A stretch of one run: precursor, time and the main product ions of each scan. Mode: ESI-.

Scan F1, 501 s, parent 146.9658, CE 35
{"mz_values": [61.9881],
 "intensity_values": [100]}

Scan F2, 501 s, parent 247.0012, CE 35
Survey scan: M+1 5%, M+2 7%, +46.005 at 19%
{"mz_values": [54.0394, 61.9877, 68.9955, 78.8961, 88.1025, 92.9955, 94.9944, 112.9852, 113.0015, 133.0082, 176.9979],
 "intensity_values": [8, 9, 60, 8, 11, 100, 24, 61, 51, 12, 77]}

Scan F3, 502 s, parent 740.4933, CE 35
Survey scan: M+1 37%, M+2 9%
{"mz_values": [61.9881, 740.4928],
 "intensity_values": [100, 7]}

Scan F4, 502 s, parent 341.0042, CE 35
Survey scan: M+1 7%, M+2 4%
{"mz_values": [61.9879, 63.9910, 132.8710, 146.9656, 166.9919, 196.1510, 200.1379, 216.9891, 236.9951, 257.0016, 280.9853],
 "intensity_values": [19, 5, 5, 7, 5, 5, 5, 100, 54, 13, 6]}

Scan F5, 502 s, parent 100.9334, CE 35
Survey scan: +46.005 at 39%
{"mz_values": [50.1146, 54.1053, 55.4301, 56.6804, 60.3969, 60.4322, 61.6157, 80.8986, 92.9840],
 "intensity_values": [76, 85, 88, 86, 83, 77, 88, 95, 100]}

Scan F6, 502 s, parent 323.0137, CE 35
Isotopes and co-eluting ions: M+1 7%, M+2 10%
{"mz_values": [58.0654, 61.9881, 71.0179, 102.9566, 112.9855, 119.9464, 123.8809, 129.9754, 140.9603, 165.1145, 178.9919, 192.9888, 198.9985, 219.0046, 222.9813, 256.9857, 271.3269],
 "intensity_values": [11, 79, 12, 19, 13, 56, 14, 19, 12, 12, 100, 30, 94, 61, 12, 19, 13]}

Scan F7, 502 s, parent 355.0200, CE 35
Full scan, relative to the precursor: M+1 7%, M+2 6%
{"mz_values": [61.9879, 65.0838, 79.9197, 102.0379, 140.9955, 149.9776, 149.9914, 149.9982, 150.0050, 150.0179, 150.9460, 152.8472, 190.9919, 204.7668, 208.0380, 210.9984, 231.0046, 251.0107, 270.9807, 271.0185, 327.3773],
 "intensity_values": [21, 15, 12, 11, 18, 15, 14, 17, 15, 13, 13, 14, 82, 11, 16, 100, 62, 21, 16, 16, 19]}

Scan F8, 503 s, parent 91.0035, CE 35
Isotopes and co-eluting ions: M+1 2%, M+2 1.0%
{"mz_values": [62.7741, 67.7479, 75.8838, 88.3877],
 "intensity_values": [100, 97, 100, 98]}

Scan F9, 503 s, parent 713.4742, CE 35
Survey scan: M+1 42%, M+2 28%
{"mz_values": [54.9827, 61.9879, 69.9365, 131.8543, 146.9651, 195.0204, 234.0325, 304.9136, 421.8126, 583.5916, 597.7844, 641.7440, 713.4735],
 "intensity_values": [2, 5, 2, 2, 2, 2, 3, 3, 2, 3, 3, 3, 100]}

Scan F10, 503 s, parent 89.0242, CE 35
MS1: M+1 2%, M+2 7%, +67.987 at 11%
{"mz_values": [67.2229, 68.4643, 89.0241],
 "intensity_values": [18, 15, 100]}

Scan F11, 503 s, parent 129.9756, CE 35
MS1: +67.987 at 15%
{"mz_values": [61.9881],
 "intensity_values": [100]}

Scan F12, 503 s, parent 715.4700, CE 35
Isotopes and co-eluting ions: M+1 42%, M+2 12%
{"mz_values": [61.9879, 110.9947, 146.9654, 185.8882, 310.1297, 661.4049, 715.4741],
 "intensity_values": [20, 6, 14, 6, 7, 7, 100]}

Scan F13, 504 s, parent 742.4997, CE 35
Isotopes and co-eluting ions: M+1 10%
{"mz_values": [61.9881, 88.9763, 129.9753, 137.0873, 146.9583, 146.9651, 243.2089, 308.2954, 459.2184],
 "intensity_values": [100, 6, 9, 6, 6, 7, 6, 7, 6]}

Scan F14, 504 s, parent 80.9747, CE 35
{"mz_values": [52.1366, 55.7096, 66.5161, 75.2556],
 "intensity_values": [93, 83, 100, 88]}

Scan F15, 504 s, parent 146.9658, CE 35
{"mz_values": [61.9881],
 "intensity_values": [100]}

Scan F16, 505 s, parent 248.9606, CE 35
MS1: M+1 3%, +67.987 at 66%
{"mz_values": [96.0598, 97.9794, 103.0845, 112.9853, 116.9952, 136.9091, 171.1021, 187.0488, 199.2373],
 "intensity_values": [3, 4, 3, 100, 4, 3, 6, 3, 3]}

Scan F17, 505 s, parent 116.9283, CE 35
{"mz_values": [73.0291, 78.9902, 89.1133, 99.9255, 116.9281],
 "intensity_values": [9, 5, 5, 100, 83]}

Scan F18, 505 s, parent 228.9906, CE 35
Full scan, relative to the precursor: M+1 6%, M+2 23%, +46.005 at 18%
{"mz_values": [68.9953, 81.9325, 81.9723, 92.9275, 92.9954, 98.9796, 112.9853, 127.9695, 132.9809, 142.9921, 180.9890, 208.9837],
 "intensity_values": [21, 6, 6, 10, 100, 6, 33, 7, 10, 20, 13, 18]}

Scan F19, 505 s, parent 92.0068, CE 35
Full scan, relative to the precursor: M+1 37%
{"mz_values": [50.2142, 50.3357, 51.5898, 54.0238, 58.9451, 67.1482, 69.0578, 88.1488],
 "intensity_values": [76, 83, 79, 73, 86, 100, 85, 84]}

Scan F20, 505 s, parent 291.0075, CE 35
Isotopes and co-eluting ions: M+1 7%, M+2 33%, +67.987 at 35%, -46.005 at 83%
{"mz_values": [61.9878, 92.9952, 116.9953, 166.9922, 182.9872, 186.9985, 207.0049, 220.1547, 220.9457, 230.9885, 259.0107, 265.1799],
 "intensity_values": [11, 6, 36, 61, 8, 100, 29, 6, 6, 10, 6, 6]}

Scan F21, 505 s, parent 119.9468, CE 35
{"mz_values": [52.9902, 61.9881, 68.9449, 70.0189, 78.9692, 82.8877, 103.9533],
 "intensity_values": [4, 100, 4, 4, 4, 4, 5]}

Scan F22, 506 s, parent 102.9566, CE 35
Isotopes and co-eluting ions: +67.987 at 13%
{"mz_values": [71.8905, 88.0391, 90.9732, 93.1199],
 "intensity_values": [92, 81, 82, 100]}

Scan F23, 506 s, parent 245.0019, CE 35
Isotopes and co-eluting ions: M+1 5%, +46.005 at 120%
{"mz_values": [61.9880, 64.9757, 89.8870, 90.1196, 164.1564, 180.9811, 180.9883, 204.9889],
 "intensity_values": [27, 11, 12, 11, 10, 13, 54, 100]}

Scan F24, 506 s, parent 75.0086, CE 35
{"mz_values": [63.0629, 65.1884, 66.9681, 67.3851, 75.0083],
 "intensity_values": [28, 27, 26, 24, 100]}

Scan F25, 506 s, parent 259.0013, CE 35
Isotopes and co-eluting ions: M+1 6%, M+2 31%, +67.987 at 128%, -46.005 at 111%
{"mz_values": [58.9585, 61.9879, 102.9485, 146.9384, 154.9923, 174.9982, 178.0306],
 "intensity_values": [23, 48, 99, 71, 100, 60, 18]}

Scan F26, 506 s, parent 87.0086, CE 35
{"mz_values": [50.6005, 52.5160, 59.1483, 61.8327, 68.9250],
 "intensity_values": [95, 100, 93, 92, 98]}

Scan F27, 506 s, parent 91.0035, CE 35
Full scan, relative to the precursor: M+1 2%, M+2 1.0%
{"mz_values": [51.9721, 82.6814, 87.9575],
 "intensity_values": [100, 100, 94]}

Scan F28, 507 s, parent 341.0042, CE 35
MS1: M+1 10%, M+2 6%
{"mz_values": [61.9879, 119.9465, 139.9517, 146.9653, 166.9926, 211.0934, 216.9890, 236.9954, 257.0016, 280.9853],
 "intensity_values": [16, 5, 4, 8, 7, 4, 100, 53, 12, 6]}

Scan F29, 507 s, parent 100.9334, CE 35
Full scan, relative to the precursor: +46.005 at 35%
{"mz_values": [52.5822, 67.7107, 67.7179, 71.9120, 75.4038, 76.9420, 88.2613, 91.0464],
 "intensity_values": [74, 80, 81, 88, 100, 85, 82, 87]}

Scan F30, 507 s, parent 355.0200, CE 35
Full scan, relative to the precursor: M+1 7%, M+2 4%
{"mz_values": [59.9263, 61.9880, 140.9953, 150.9468, 182.9869, 190.9923, 204.9887, 210.9984, 231.0046, 241.1399, 251.0107],
 "intensity_values": [9, 13, 10, 12, 11, 83, 29, 100, 81, 8, 31]}

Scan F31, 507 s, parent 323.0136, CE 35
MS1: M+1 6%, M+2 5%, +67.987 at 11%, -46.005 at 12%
{"mz_values": [61.9881, 68.0205, 102.9562, 119.9466, 128.9953, 178.9922, 182.2169, 184.8724, 192.9891, 198.9985, 206.2225, 214.9938, 219.0050, 222.9808, 239.0106, 242.9889, 262.9947],
 "intensity_values": [56, 8, 16, 41, 9, 93, 9, 8, 24, 100, 8, 8, 51, 9, 17, 13, 10]}

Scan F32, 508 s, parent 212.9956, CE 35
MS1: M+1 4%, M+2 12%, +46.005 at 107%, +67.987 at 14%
{"mz_values": [59.9590, 86.1225, 110.9063, 112.8388, 163.9050, 176.0048, 192.9888],
 "intensity_values": [29, 28, 29, 30, 33, 34, 100]}

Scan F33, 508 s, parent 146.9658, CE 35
{"mz_values": [61.9881],
 "intensity_values": [100]}

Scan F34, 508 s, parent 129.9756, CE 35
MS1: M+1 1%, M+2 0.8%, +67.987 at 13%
{"mz_values": [61.9881],
 "intensity_values": [100]}

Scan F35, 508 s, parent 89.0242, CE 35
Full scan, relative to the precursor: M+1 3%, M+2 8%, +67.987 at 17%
{"mz_values": [51.9477, 57.9274, 72.9859, 76.0202, 89.0241],
 "intensity_values": [18, 19, 17, 19, 100]}

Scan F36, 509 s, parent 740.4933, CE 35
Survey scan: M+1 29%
{"mz_values": [61.9880, 66.9625, 146.9654, 185.0791, 188.2097, 254.7357, 266.8499, 616.1335],
 "intensity_values": [100, 14, 20, 15, 18, 15, 14, 17]}

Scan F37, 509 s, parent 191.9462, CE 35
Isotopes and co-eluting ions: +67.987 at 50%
{"mz_values": [51.0929, 58.5090, 61.9881, 73.4398, 173.5439, 183.2297],
 "intensity_values": [8, 8, 100, 7, 21, 8]}

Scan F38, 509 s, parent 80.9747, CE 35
{"mz_values": [51.1110, 55.5286, 62.4606, 65.5489],
 "intensity_values": [99, 86, 100, 94]}

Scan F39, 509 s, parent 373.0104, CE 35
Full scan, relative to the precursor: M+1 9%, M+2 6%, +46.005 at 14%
{"mz_values": [61.9879, 95.0471, 174.9556, 204.9874, 228.9891, 248.9953, 268.9872, 269.0016, 289.0081, 325.6788],
 "intensity_values": [13, 5, 11, 5, 100, 76, 6, 39, 10, 5]}

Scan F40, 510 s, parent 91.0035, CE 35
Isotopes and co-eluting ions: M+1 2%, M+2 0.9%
{"mz_values": [51.7613, 52.3440, 60.3770, 64.5882, 65.0288, 79.9288, 81.1612],
 "intensity_values": [91, 86, 100, 85, 93, 91, 92]}

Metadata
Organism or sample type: Vibrio cholerae
Mass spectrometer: Thermo Fusion Orbitrap
Sample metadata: material: bacterial cells; method: rp neg; strain: N16961 background; factor: mutanat; sample source: Bacterial origin
Title: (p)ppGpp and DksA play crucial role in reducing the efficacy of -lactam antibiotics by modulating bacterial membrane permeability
